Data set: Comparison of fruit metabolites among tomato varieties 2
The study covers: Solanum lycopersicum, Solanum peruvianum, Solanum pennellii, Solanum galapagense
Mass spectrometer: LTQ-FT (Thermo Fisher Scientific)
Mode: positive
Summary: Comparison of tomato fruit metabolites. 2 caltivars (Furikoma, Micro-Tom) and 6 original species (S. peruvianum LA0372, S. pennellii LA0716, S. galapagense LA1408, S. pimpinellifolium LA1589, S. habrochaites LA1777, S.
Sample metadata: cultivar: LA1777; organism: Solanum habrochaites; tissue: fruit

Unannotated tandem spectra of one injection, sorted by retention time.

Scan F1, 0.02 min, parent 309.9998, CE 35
282.008 / 1.000, 246.050 / 0.542, 267.908 / 0.449, 243.976 / 0.280, 204.060 / 0.173, 247.181 / 0.089, 202.090 / 0.076, 209.187 / 0.047, 245.157 / 0.046

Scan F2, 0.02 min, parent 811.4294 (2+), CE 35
736.785 / 1.000, 680.210 / 0.481, 737.437 / 0.376, 788.496 / 0.242, 1165.500 / 0.192, 722.981 / 0.177, 681.038 / 0.173, 666.252 / 0.148, 793.677 / 0.106, 1222.511 / 0.089, 1066.413 / 0.086, 1164.423 / 0.084, 1166.498 / 0.062, 727.985 / 0.056, 667.015 / 0.041, 794.567 / 0.041

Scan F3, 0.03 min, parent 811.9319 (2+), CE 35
737.542 / 1.000, 680.593 / 0.500, 736.651 / 0.322, 788.778 / 0.166, 1166.474 / 0.148, 1165.532 / 0.131, 794.153 / 0.126, 723.564 / 0.098, 681.484 / 0.097, 667.068 / 0.094, 666.329 / 0.089, 1223.437 / 0.070, 1067.526 / 0.065, 1164.503 / 0.065, 1066.491 / 0.063, 789.606 / 0.060, 802.741 / 0.057, 722.669 / 0.053

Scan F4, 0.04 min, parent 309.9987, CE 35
282.046 / 1.000, 245.998 / 0.467, 268.024 / 0.407, 244.020 / 0.259, 203.987 / 0.208, 247.000 / 0.100, 202.048 / 0.081, 245.106 / 0.057, 209.065 / 0.056, 177.024 / 0.042, 174.989 / 0.041

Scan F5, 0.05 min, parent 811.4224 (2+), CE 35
736.790 / 1.000, 680.501 / 0.691, 737.516 / 0.396, 1165.473 / 0.194, 722.808 / 0.167, 666.191 / 0.162, 788.274 / 0.146, 788.992 / 0.117, 1164.436 / 0.111, 679.805 / 0.105, 1222.490 / 0.103, 793.584 / 0.097, 728.019 / 0.086, 1066.468 / 0.082, 1166.466 / 0.077, 802.108 / 0.062, 723.540 / 0.060, 1065.480 / 0.053

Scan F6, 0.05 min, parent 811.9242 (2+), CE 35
737.501 / 1.000, 680.937 / 0.353, 736.622 / 0.254, 680.191 / 0.201, 789.026 / 0.192, 1166.481 / 0.144, 723.514 / 0.141, 666.662 / 0.126, 1165.552 / 0.100, 1223.595 / 0.092, 794.563 / 0.083, 1067.461 / 0.056, 1164.521 / 0.055, 793.797 / 0.054, 1222.497 / 0.053, 802.723 / 0.046

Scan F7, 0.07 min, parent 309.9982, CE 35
281.994 / 1.000, 245.983 / 0.671, 267.911 / 0.524, 243.997 / 0.313, 203.952 / 0.207, 247.037 / 0.108, 202.012 / 0.101, 209.118 / 0.058, 177.071 / 0.058, 208.050 / 0.046

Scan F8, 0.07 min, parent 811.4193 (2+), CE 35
736.898 / 1.000, 680.221 / 0.400, 788.467 / 0.191, 1165.545 / 0.143, 666.306 / 0.134, 722.974 / 0.127, 680.899 / 0.106, 1164.483 / 0.069, 1066.509 / 0.065, 1222.536 / 0.054, 793.879 / 0.052, 728.149 / 0.051, 1166.497 / 0.044, 793.262 / 0.043

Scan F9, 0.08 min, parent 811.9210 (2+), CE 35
737.546 / 1.000, 736.883 / 0.733, 680.699 / 0.582, 788.943 / 0.285, 723.145 / 0.200, 681.494 / 0.173, 666.692 / 0.168, 1166.532 / 0.165, 794.173 / 0.127, 1165.531 / 0.122, 679.791 / 0.091, 1066.501 / 0.074, 1223.423 / 0.074, 802.572 / 0.072, 728.346 / 0.068, 1164.551 / 0.067, 1167.635 / 0.054, 1067.598 / 0.043

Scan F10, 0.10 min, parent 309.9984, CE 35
282.017 / 1.000, 246.101 / 0.580, 267.990 / 0.521, 244.024 / 0.295, 203.980 / 0.198, 202.003 / 0.104, 247.095 / 0.086, 209.064 / 0.064, 208.098 / 0.063, 177.061 / 0.053

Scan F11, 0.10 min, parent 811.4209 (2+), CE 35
736.959 / 1.000, 680.235 / 0.361, 788.423 / 0.185, 1165.504 / 0.136, 722.941 / 0.116, 680.957 / 0.110, 666.254 / 0.077, 1066.427 / 0.063, 1164.468 / 0.061, 1222.494 / 0.055, 793.822 / 0.051, 1166.507 / 0.046

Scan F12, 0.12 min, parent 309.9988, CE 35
282.043 / 1.000, 246.031 / 0.480, 268.000 / 0.443, 244.004 / 0.276, 204.013 / 0.146, 201.953 / 0.089, 245.248 / 0.056, 247.051 / 0.054, 209.168 / 0.051, 208.172 / 0.049, 177.078 / 0.041

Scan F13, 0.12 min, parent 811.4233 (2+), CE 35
736.758 / 1.000, 680.230 / 0.504, 737.494 / 0.362, 788.483 / 0.209, 1165.496 / 0.199, 666.400 / 0.157, 680.963 / 0.150, 722.776 / 0.127, 793.571 / 0.122, 1164.504 / 0.078, 1222.460 / 0.075, 1066.373 / 0.073, 728.037 / 0.061, 802.153 / 0.061, 1166.474 / 0.059, 995.597 / 0.052, 1065.425 / 0.048, 723.474 / 0.046

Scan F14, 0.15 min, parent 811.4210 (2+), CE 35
736.774 / 1.000, 680.532 / 0.479, 737.466 / 0.327, 1165.493 / 0.203, 788.330 / 0.193, 679.908 / 0.190, 666.467 / 0.133, 722.954 / 0.113, 794.002 / 0.090, 1222.501 / 0.088, 1066.575 / 0.084, 1166.475 / 0.070, 789.076 / 0.070, 802.198 / 0.066, 1164.425 / 0.058, 727.794 / 0.050, 995.480 / 0.049, 1065.623 / 0.048

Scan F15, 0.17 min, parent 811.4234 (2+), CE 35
736.792 / 1.000, 680.493 / 0.643, 737.511 / 0.328, 1165.448 / 0.208, 788.352 / 0.197, 723.214 / 0.140, 666.192 / 0.132, 793.941 / 0.109, 1164.477 / 0.103, 679.809 / 0.102, 1222.452 / 0.090, 1066.473 / 0.079, 789.209 / 0.070, 728.103 / 0.066, 1166.520 / 0.062, 681.360 / 0.061, 666.866 / 0.057, 995.366 / 0.051

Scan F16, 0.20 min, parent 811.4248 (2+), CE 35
736.948 / 1.000, 680.486 / 0.449, 788.496 / 0.215, 1165.462 / 0.152, 793.621 / 0.134, 722.940 / 0.125, 728.111 / 0.073, 737.854 / 0.072, 666.177 / 0.067, 679.871 / 0.065, 1164.428 / 0.065, 1066.573 / 0.052, 1222.417 / 0.050, 1166.579 / 0.044

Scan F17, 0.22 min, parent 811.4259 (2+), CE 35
736.947 / 1.000, 680.251 / 0.399, 681.044 / 0.153, 788.515 / 0.151, 1165.530 / 0.140, 722.802 / 0.103, 666.322 / 0.096, 1164.535 / 0.067, 1166.438 / 0.065, 1066.435 / 0.064, 1222.488 / 0.063, 794.025 / 0.052, 728.171 / 0.045

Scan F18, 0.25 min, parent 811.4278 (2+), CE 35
736.904 / 1.000, 680.220 / 0.360, 1165.457 / 0.154, 788.372 / 0.142, 680.954 / 0.125, 666.231 / 0.118, 723.012 / 0.114, 793.780 / 0.098, 1066.489 / 0.062, 728.108 / 0.057, 1166.527 / 0.049, 737.847 / 0.049, 1222.505 / 0.041, 1164.436 / 0.041

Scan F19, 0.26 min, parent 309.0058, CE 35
281.009 / 1.000, 245.046 / 0.868, 266.959 / 0.425, 203.088 / 0.203, 246.019 / 0.160, 280.127 / 0.149, 244.198 / 0.141, 265.934 / 0.127, 209.115 / 0.103, 202.024 / 0.095, 210.191 / 0.093, 176.079 / 0.065, 175.046 / 0.059, 282.118 / 0.050

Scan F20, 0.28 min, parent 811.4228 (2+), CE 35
736.781 / 1.000, 680.391 / 0.760, 737.485 / 0.346, 788.466 / 0.256, 1165.507 / 0.211, 722.742 / 0.145, 666.249 / 0.125, 794.015 / 0.109, 1222.544 / 0.094, 1066.452 / 0.092, 1164.446 / 0.091, 728.091 / 0.063, 793.302 / 0.054, 723.451 / 0.053, 802.081 / 0.046, 1166.537 / 0.045, 1065.364 / 0.044

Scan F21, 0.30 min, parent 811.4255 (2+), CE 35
736.995 / 1.000, 680.194 / 0.470, 1165.488 / 0.181, 680.929 / 0.177, 788.326 / 0.147, 666.526 / 0.134, 736.332 / 0.114, 793.706 / 0.109, 722.805 / 0.097, 1066.465 / 0.087, 1222.451 / 0.087, 789.005 / 0.084, 1164.501 / 0.082, 728.001 / 0.077, 738.040 / 0.072, 1166.505 / 0.057, 801.870 / 0.042

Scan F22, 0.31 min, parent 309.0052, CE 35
281.081 / 1.000, 245.027 / 0.952, 266.926 / 0.338, 203.013 / 0.240, 246.068 / 0.147, 265.957 / 0.131, 280.123 / 0.124, 202.016 / 0.115, 210.149 / 0.106, 244.011 / 0.101, 209.009 / 0.089, 176.163 / 0.047

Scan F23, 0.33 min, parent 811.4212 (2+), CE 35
736.928 / 1.000, 680.170 / 0.366, 788.441 / 0.156, 1165.437 / 0.155, 680.941 / 0.137, 722.770 / 0.112, 666.158 / 0.089, 793.588 / 0.088, 1222.506 / 0.075, 1066.492 / 0.074, 737.860 / 0.068, 728.102 / 0.056, 1164.395 / 0.056, 1166.467 / 0.050, 802.114 / 0.047

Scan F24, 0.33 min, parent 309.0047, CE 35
281.012 / 1.000, 245.064 / 0.989, 266.982 / 0.321, 203.035 / 0.203, 246.127 / 0.139, 201.995 / 0.131, 280.093 / 0.125, 266.006 / 0.102, 209.138 / 0.092, 210.160 / 0.090, 244.020 / 0.090, 176.057 / 0.073, 175.019 / 0.048

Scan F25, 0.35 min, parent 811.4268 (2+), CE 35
736.910 / 1.000, 680.611 / 0.374, 788.475 / 0.183, 1165.474 / 0.136, 679.974 / 0.127, 666.186 / 0.111, 722.849 / 0.081, 1222.471 / 0.080, 793.988 / 0.074, 1066.419 / 0.062, 1164.528 / 0.061, 737.838 / 0.053, 728.070 / 0.046, 1166.481 / 0.043

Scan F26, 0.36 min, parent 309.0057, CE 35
280.989 / 1.000, 245.036 / 0.908, 266.977 / 0.338, 203.038 / 0.193, 246.075 / 0.163, 265.958 / 0.133, 210.094 / 0.122, 202.004 / 0.120, 244.178 / 0.119, 280.134 / 0.113, 209.079 / 0.080, 175.966 / 0.052, 174.908 / 0.046

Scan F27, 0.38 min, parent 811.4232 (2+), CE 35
736.778 / 1.000, 680.227 / 0.539, 737.481 / 0.315, 788.459 / 0.245, 1165.533 / 0.203, 722.901 / 0.177, 666.320 / 0.127, 680.855 / 0.109, 1066.418 / 0.098, 1222.563 / 0.095, 794.080 / 0.091, 1164.537 / 0.084, 793.283 / 0.078, 728.654 / 0.059, 1166.503 / 0.055, 681.535 / 0.054, 666.936 / 0.049, 1221.652 / 0.047

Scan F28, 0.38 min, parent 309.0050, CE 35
281.016 / 1.000, 245.058 / 0.920, 266.920 / 0.307, 203.014 / 0.228, 246.063 / 0.170, 244.194 / 0.151, 280.000 / 0.129, 202.017 / 0.123, 265.945 / 0.110, 210.114 / 0.104, 209.082 / 0.098, 176.066 / 0.063, 175.093 / 0.053

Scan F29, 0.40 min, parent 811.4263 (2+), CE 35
736.762 / 1.000, 680.233 / 0.501, 737.542 / 0.350, 1165.528 / 0.195, 788.303 / 0.166, 722.973 / 0.151, 681.027 / 0.151, 666.336 / 0.138, 793.574 / 0.104, 728.155 / 0.095, 1164.560 / 0.084, 1222.526 / 0.078, 1066.460 / 0.077, 1166.617 / 0.075, 788.963 / 0.074, 1065.411 / 0.060, 666.940 / 0.050, 1221.616 / 0.049

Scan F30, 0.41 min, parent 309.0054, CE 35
281.014 / 1.000, 245.047 / 0.967, 267.040 / 0.347, 203.076 / 0.244, 280.097 / 0.142, 244.225 / 0.135, 246.108 / 0.134, 202.012 / 0.126, 266.005 / 0.123, 210.156 / 0.110, 209.060 / 0.079, 176.139 / 0.046

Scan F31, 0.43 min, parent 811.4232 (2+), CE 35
736.781 / 1.000, 680.224 / 0.538, 737.457 / 0.288, 788.661 / 0.250, 1165.532 / 0.167, 681.094 / 0.152, 722.814 / 0.136, 666.134 / 0.117, 793.996 / 0.094, 1164.562 / 0.086, 1066.483 / 0.071, 1222.490 / 0.065, 666.888 / 0.056, 1166.441 / 0.055, 723.543 / 0.052, 728.475 / 0.044, 995.447 / 0.043, 802.088 / 0.042

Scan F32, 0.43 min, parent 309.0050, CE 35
281.110 / 1.000, 245.089 / 0.935, 266.933 / 0.350, 202.967 / 0.192, 265.977 / 0.152, 244.162 / 0.142, 280.184 / 0.135, 246.073 / 0.124, 201.947 / 0.111, 210.131 / 0.088, 209.105 / 0.080, 176.101 / 0.054, 175.144 / 0.053

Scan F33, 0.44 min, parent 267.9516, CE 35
239.979 / 1.000, 204.014 / 0.362, 202.029 / 0.177, 166.029 / 0.073

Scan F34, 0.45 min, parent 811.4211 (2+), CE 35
736.771 / 1.000, 680.471 / 0.486, 737.470 / 0.336, 788.496 / 0.224, 1165.470 / 0.199, 722.887 / 0.167, 666.448 / 0.126, 679.798 / 0.092, 793.984 / 0.084, 1164.469 / 0.084, 1066.448 / 0.075, 728.085 / 0.074, 1222.543 / 0.067, 1166.523 / 0.063, 1065.413 / 0.046, 681.372 / 0.045

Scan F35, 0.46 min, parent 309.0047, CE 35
245.061 / 1.000, 280.997 / 0.996, 266.985 / 0.319, 203.034 / 0.180, 246.017 / 0.153, 201.988 / 0.115, 265.988 / 0.110, 244.029 / 0.104, 210.067 / 0.103, 280.016 / 0.102, 209.099 / 0.069, 175.072 / 0.051, 176.077 / 0.041

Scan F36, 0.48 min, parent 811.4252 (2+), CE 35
736.790 / 1.000, 680.272 / 0.481, 737.486 / 0.376, 788.486 / 0.250, 1165.494 / 0.184, 680.956 / 0.170, 666.214 / 0.140, 722.825 / 0.129, 1164.590 / 0.089, 1066.474 / 0.076, 793.902 / 0.072, 1222.501 / 0.068, 1166.477 / 0.061, 802.144 / 0.058, 728.360 / 0.047, 995.387 / 0.040

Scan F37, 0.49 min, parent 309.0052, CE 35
281.023 / 1.000, 245.010 / 0.859, 266.917 / 0.346, 203.099 / 0.232, 246.141 / 0.139, 265.925 / 0.137, 244.111 / 0.131, 202.010 / 0.100, 280.024 / 0.099, 209.133 / 0.090, 210.073 / 0.079, 282.162 / 0.062, 176.067 / 0.049, 174.975 / 0.044

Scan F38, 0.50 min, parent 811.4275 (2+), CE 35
736.648 / 1.000, 680.498 / 0.342, 679.803 / 0.218, 788.183 / 0.195, 737.424 / 0.183, 1164.471 / 0.132, 1165.468 / 0.131, 666.151 / 0.128, 722.731 / 0.128, 793.156 / 0.072, 1065.428 / 0.061, 793.995 / 0.058, 788.946 / 0.051, 1222.473 / 0.050, 1066.446 / 0.049, 801.733 / 0.045, 1221.467 / 0.042

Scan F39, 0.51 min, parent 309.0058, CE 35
280.968 / 1.000, 245.039 / 0.874, 267.021 / 0.335, 203.073 / 0.205, 280.140 / 0.148, 246.041 / 0.139, 202.004 / 0.135, 265.948 / 0.126, 244.100 / 0.098, 210.122 / 0.098, 209.063 / 0.080, 176.087 / 0.061, 174.888 / 0.047

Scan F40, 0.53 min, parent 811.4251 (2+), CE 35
736.797 / 1.000, 680.430 / 0.557, 737.489 / 0.375, 788.395 / 0.220, 1165.472 / 0.216, 723.109 / 0.143, 666.217 / 0.131, 679.782 / 0.116, 793.711 / 0.102, 1164.429 / 0.091, 1222.469 / 0.083, 1066.496 / 0.080, 1166.497 / 0.062, 789.150 / 0.061, 995.422 / 0.054, 681.444 / 0.052, 1065.435 / 0.049, 666.940 / 0.047

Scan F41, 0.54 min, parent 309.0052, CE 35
281.044 / 1.000, 245.103 / 0.918, 266.981 / 0.314, 203.026 / 0.237, 246.194 / 0.141, 265.986 / 0.139, 280.195 / 0.134, 244.246 / 0.129, 202.018 / 0.120, 210.138 / 0.081, 209.128 / 0.080, 176.004 / 0.075, 175.061 / 0.049

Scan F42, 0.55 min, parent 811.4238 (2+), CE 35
736.968 / 1.000, 680.237 / 0.394, 788.477 / 0.172, 1165.475 / 0.130, 723.056 / 0.101, 666.185 / 0.099, 681.013 / 0.099, 1164.490 / 0.070, 793.669 / 0.070, 1222.578 / 0.055, 1166.497 / 0.054, 727.980 / 0.053, 1066.482 / 0.053

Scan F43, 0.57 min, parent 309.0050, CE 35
280.990 / 1.000, 245.066 / 0.855, 266.931 / 0.354, 202.994 / 0.212, 246.182 / 0.132, 266.086 / 0.121, 280.003 / 0.110, 243.994 / 0.102, 210.115 / 0.096, 209.169 / 0.091, 202.117 / 0.090, 175.004 / 0.047

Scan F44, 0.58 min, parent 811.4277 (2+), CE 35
736.953 / 1.000, 680.204 / 0.317, 788.517 / 0.145, 680.950 / 0.139, 1165.499 / 0.114, 722.865 / 0.096, 793.713 / 0.095, 666.243 / 0.088, 1164.477 / 0.057, 728.011 / 0.057, 1222.555 / 0.055, 1066.390 / 0.051, 1166.616 / 0.051, 737.917 / 0.050

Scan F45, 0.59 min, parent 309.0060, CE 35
280.976 / 1.000, 245.065 / 0.851, 266.975 / 0.325, 246.132 / 0.159, 202.973 / 0.151, 266.018 / 0.123, 201.997 / 0.117, 209.085 / 0.096, 280.004 / 0.095, 210.119 / 0.093, 244.034 / 0.078, 176.041 / 0.057

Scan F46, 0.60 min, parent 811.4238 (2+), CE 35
736.793 / 1.000, 680.226 / 0.517, 737.546 / 0.233, 1165.552 / 0.172, 666.330 / 0.170, 788.299 / 0.132, 681.023 / 0.123, 722.774 / 0.112, 793.689 / 0.101, 1222.544 / 0.094, 1066.479 / 0.080, 1164.570 / 0.080, 802.170 / 0.080, 723.578 / 0.078, 788.969 / 0.063, 1065.495 / 0.059, 1166.522 / 0.048

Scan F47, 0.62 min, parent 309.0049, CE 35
281.059 / 1.000, 245.069 / 0.945, 266.995 / 0.322, 203.028 / 0.250, 246.147 / 0.139, 244.179 / 0.136, 202.017 / 0.133, 280.198 / 0.128, 265.897 / 0.107, 210.191 / 0.085, 209.166 / 0.080, 174.995 / 0.055, 176.082 / 0.051

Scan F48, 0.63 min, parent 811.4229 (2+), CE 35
737.161 / 1.000, 680.553 / 0.426, 788.489 / 0.247, 736.414 / 0.204, 1165.493 / 0.166, 722.971 / 0.153, 666.259 / 0.123, 679.875 / 0.114, 793.810 / 0.109, 1164.487 / 0.083, 1222.484 / 0.072, 1166.479 / 0.067, 1066.495 / 0.060, 728.163 / 0.058, 802.131 / 0.044, 1065.512 / 0.042

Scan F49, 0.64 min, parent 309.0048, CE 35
281.064 / 1.000, 245.088 / 0.904, 267.018 / 0.326, 202.994 / 0.217, 244.149 / 0.151, 246.114 / 0.133, 265.932 / 0.117, 279.990 / 0.111, 201.992 / 0.104, 209.166 / 0.088, 210.209 / 0.080, 176.132 / 0.068, 175.018 / 0.048

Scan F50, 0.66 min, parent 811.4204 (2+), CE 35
736.783 / 1.000, 680.356 / 0.574, 737.477 / 0.327, 788.478 / 0.232, 666.373 / 0.178, 1165.546 / 0.167, 722.813 / 0.116, 1164.570 / 0.104, 1222.550 / 0.085, 1066.451 / 0.085, 794.111 / 0.071, 793.303 / 0.062, 1166.541 / 0.062, 995.438 / 0.049, 802.141 / 0.044, 681.400 / 0.044, 727.901 / 0.043, 1065.433 / 0.041

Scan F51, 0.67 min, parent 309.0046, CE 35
281.015 / 1.000, 245.040 / 0.869, 267.032 / 0.399, 203.020 / 0.216, 265.969 / 0.156, 246.134 / 0.135, 202.037 / 0.121, 244.056 / 0.119, 210.028 / 0.115, 280.090 / 0.110, 209.060 / 0.080, 175.060 / 0.068, 176.058 / 0.068

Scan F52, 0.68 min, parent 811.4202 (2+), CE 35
736.971 / 1.000, 680.234 / 0.380, 1165.525 / 0.149, 788.392 / 0.135, 666.196 / 0.109, 680.980 / 0.102, 722.869 / 0.085, 793.582 / 0.076, 1222.532 / 0.069, 1164.466 / 0.058, 789.027 / 0.050, 1066.468 / 0.049

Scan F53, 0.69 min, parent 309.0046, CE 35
281.018 / 1.000, 245.043 / 0.887, 266.996 / 0.390, 203.076 / 0.207, 246.074 / 0.186, 244.211 / 0.178, 280.061 / 0.163, 265.935 / 0.128, 202.041 / 0.096, 209.146 / 0.084, 175.042 / 0.070, 175.988 / 0.065, 210.172 / 0.061, 281.949 / 0.058, 181.169 / 0.041

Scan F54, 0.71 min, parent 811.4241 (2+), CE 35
736.705 / 1.000, 680.189 / 0.583, 737.440 / 0.498, 788.349 / 0.239, 1165.503 / 0.226, 680.935 / 0.181, 666.217 / 0.141, 722.739 / 0.141, 793.682 / 0.118, 1164.488 / 0.101, 1222.638 / 0.085, 1066.381 / 0.082, 789.047 / 0.081, 723.449 / 0.080, 1166.471 / 0.076, 1065.297 / 0.063, 995.384 / 0.052, 728.039 / 0.044

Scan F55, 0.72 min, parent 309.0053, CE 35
281.068 / 1.000, 245.087 / 0.889, 266.914 / 0.364, 203.080 / 0.176, 246.121 / 0.154, 280.174 / 0.140, 244.217 / 0.118, 265.916 / 0.118, 202.110 / 0.112, 210.179 / 0.093, 209.117 / 0.081, 176.004 / 0.066, 282.055 / 0.043, 175.060 / 0.042

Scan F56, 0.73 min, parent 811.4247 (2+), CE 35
736.908 / 1.000, 680.393 / 0.481, 1165.494 / 0.161, 666.346 / 0.138, 788.327 / 0.135, 722.988 / 0.127, 793.672 / 0.089, 788.968 / 0.081, 1222.464 / 0.078, 1066.495 / 0.074, 1164.594 / 0.056, 737.937 / 0.046

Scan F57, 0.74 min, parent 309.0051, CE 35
280.996 / 1.000, 245.060 / 0.786, 267.000 / 0.348, 203.020 / 0.229, 246.136 / 0.140, 244.158 / 0.126, 265.931 / 0.117, 202.075 / 0.117, 280.107 / 0.099, 209.166 / 0.090, 210.224 / 0.087, 176.098 / 0.045

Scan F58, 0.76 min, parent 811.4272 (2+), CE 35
736.764 / 1.000, 680.461 / 0.561, 737.567 / 0.352, 788.545 / 0.251, 1165.499 / 0.181, 679.777 / 0.161, 722.839 / 0.159, 666.142 / 0.157, 1164.628 / 0.118, 793.569 / 0.093, 1066.489 / 0.086, 802.134 / 0.071, 666.992 / 0.065, 1222.545 / 0.065, 1065.542 / 0.055, 1166.481 / 0.050, 728.114 / 0.047, 723.464 / 0.042

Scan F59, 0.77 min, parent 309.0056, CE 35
281.014 / 1.000, 245.048 / 0.858, 266.964 / 0.333, 203.032 / 0.212, 246.023 / 0.142, 202.001 / 0.137, 280.028 / 0.128, 244.063 / 0.109, 265.918 / 0.106, 209.087 / 0.092, 210.089 / 0.076, 176.078 / 0.065, 175.009 / 0.051

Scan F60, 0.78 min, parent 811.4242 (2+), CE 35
736.793 / 1.000, 680.364 / 0.635, 737.485 / 0.375, 1165.546 / 0.196, 722.857 / 0.167, 788.305 / 0.153, 666.637 / 0.137, 789.022 / 0.093, 1222.535 / 0.091, 793.550 / 0.091, 1066.461 / 0.089, 1164.629 / 0.086, 802.087 / 0.085, 728.005 / 0.073, 666.023 / 0.056, 1065.459 / 0.055, 1221.574 / 0.046, 1166.526 / 0.045

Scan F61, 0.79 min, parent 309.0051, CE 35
281.036 / 1.000, 245.062 / 0.872, 266.991 / 0.370, 203.070 / 0.225, 246.155 / 0.168, 244.202 / 0.148, 265.870 / 0.142, 280.100 / 0.125, 202.003 / 0.121, 210.193 / 0.086, 209.175 / 0.083, 176.112 / 0.071

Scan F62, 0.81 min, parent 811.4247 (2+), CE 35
736.948 / 1.000, 680.243 / 0.350, 788.560 / 0.209, 1165.501 / 0.163, 680.958 / 0.124, 666.246 / 0.098, 723.024 / 0.082, 737.860 / 0.066, 1222.526 / 0.060, 1164.431 / 0.054, 794.242 / 0.051, 793.465 / 0.051, 666.894 / 0.044, 1065.387 / 0.042

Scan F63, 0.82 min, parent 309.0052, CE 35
281.012 / 1.000, 245.032 / 0.898, 266.984 / 0.288, 203.089 / 0.203, 246.096 / 0.118, 201.994 / 0.115, 280.014 / 0.115, 265.951 / 0.103, 244.056 / 0.100, 210.131 / 0.090, 209.094 / 0.081, 174.981 / 0.053, 176.040 / 0.043

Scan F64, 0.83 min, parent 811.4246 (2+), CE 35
736.766 / 1.000, 680.403 / 0.609, 737.489 / 0.351, 788.510 / 0.237, 1165.489 / 0.212, 666.394 / 0.154, 722.852 / 0.148, 793.875 / 0.098, 1222.512 / 0.078, 1066.525 / 0.078, 1164.416 / 0.076, 1166.637 / 0.061, 995.531 / 0.054, 793.142 / 0.052, 802.131 / 0.052, 723.646 / 0.051, 1221.558 / 0.044, 681.417 / 0.043

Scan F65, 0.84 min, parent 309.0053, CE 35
281.105 / 1.000, 245.059 / 0.944, 266.901 / 0.353, 203.026 / 0.206, 246.151 / 0.141, 265.894 / 0.115, 201.975 / 0.113, 279.975 / 0.099, 243.997 / 0.090, 210.151 / 0.079, 209.152 / 0.078, 175.057 / 0.055, 176.024 / 0.048

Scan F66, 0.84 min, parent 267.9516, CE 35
239.920 / 1.000, 203.951 / 0.346, 202.051 / 0.181, 166.030 / 0.072, 175.998 / 0.058, 167.116 / 0.047

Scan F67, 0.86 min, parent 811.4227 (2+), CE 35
736.736 / 1.000, 680.532 / 0.469, 737.489 / 0.354, 788.468 / 0.255, 1165.522 / 0.237, 722.972 / 0.154, 666.363 / 0.145, 679.858 / 0.143, 793.635 / 0.130, 1066.487 / 0.088, 1164.479 / 0.084, 1222.471 / 0.072, 728.039 / 0.069, 1166.537 / 0.061, 995.484 / 0.048, 681.434 / 0.040

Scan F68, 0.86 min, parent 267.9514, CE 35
239.986 / 1.000, 204.003 / 0.366, 202.024 / 0.187, 166.087 / 0.068, 167.058 / 0.051, 176.113 / 0.043

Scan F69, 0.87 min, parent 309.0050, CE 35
281.025 / 1.000, 245.069 / 0.916, 266.969 / 0.352, 203.005 / 0.226, 280.098 / 0.157, 246.146 / 0.150, 265.947 / 0.135, 202.045 / 0.117, 244.009 / 0.114, 209.083 / 0.101, 210.223 / 0.084, 175.083 / 0.046

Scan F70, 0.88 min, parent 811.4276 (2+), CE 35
736.714 / 1.000, 680.475 / 0.604, 737.346 / 0.332, 788.531 / 0.238, 1165.500 / 0.223, 666.497 / 0.144, 793.594 / 0.144, 722.797 / 0.141, 679.777 / 0.105, 1222.493 / 0.105, 1066.481 / 0.090, 1166.584 / 0.074, 1164.448 / 0.071, 737.956 / 0.063, 723.578 / 0.052, 728.010 / 0.049, 802.118 / 0.049, 994.360 / 0.041

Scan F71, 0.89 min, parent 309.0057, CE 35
280.992 / 1.000, 245.021 / 0.897, 266.906 / 0.319, 203.010 / 0.219, 201.992 / 0.132, 279.949 / 0.124, 265.978 / 0.124, 244.092 / 0.124, 246.103 / 0.118, 210.173 / 0.101, 209.066 / 0.085

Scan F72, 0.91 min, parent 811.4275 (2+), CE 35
736.730 / 1.000, 680.256 / 0.622, 737.473 / 0.471, 788.564 / 0.263, 680.994 / 0.167, 1165.516 / 0.161, 722.833 / 0.159, 666.351 / 0.120, 793.583 / 0.107, 1222.586 / 0.092, 1164.490 / 0.087, 1066.526 / 0.069, 1166.539 / 0.060

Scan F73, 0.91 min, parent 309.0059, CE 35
281.051 / 1.000, 245.062 / 0.873, 267.042 / 0.368, 203.009 / 0.216, 246.025 / 0.144, 280.193 / 0.144, 201.986 / 0.143, 265.976 / 0.131, 244.026 / 0.107, 209.042 / 0.091, 210.129 / 0.079, 176.043 / 0.073, 174.936 / 0.060, 282.056 / 0.049

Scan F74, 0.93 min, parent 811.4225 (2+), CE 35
736.699 / 1.000, 680.377 / 0.744, 737.431 / 0.500, 1165.465 / 0.214, 788.483 / 0.212, 722.999 / 0.189, 666.209 / 0.125, 1222.566 / 0.099, 1166.566 / 0.085, 793.703 / 0.084, 802.186 / 0.078, 1164.496 / 0.072, 1066.411 / 0.065, 728.385 / 0.065, 727.591 / 0.048, 995.438 / 0.045, 666.904 / 0.041
